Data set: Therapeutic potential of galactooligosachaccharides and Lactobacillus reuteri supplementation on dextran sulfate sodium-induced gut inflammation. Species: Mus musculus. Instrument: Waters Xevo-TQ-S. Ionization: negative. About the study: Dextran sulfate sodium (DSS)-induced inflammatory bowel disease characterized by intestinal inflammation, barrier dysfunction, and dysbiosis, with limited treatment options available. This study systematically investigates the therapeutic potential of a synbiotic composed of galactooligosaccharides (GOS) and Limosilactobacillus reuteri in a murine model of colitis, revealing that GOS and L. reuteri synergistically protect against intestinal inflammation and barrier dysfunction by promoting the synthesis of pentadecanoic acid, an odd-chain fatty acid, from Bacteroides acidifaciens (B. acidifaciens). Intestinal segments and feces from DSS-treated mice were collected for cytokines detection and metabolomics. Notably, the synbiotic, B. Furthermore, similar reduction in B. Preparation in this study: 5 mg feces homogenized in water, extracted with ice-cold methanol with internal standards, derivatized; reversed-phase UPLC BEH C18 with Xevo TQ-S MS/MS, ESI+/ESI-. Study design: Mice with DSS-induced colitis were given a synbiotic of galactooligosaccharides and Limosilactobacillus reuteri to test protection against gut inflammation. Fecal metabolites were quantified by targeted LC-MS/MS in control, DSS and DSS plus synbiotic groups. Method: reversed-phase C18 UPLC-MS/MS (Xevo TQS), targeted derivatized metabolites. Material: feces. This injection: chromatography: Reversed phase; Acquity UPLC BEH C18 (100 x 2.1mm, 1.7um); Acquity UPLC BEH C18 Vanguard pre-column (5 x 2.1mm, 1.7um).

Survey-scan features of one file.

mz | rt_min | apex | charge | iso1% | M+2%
538.000 | 8.10 | 1.7e4 | - | - | -
538.000 | 8.16 | 2.2e4 | - | - | -
250.000 | 8.16 | 1.9e4 | - | - | -
538.000 | 8.21 | 2.6e4 | - | - | -
538.000 | 8.29 | 1.2e4 | - | - | -
250.000 | 8.32 | 8.9e4 | - | - | -
304.000 | 8.46 | 5.6e3 | - | - | -
250.000 | 8.53 | 2.2e5 | - | - | -
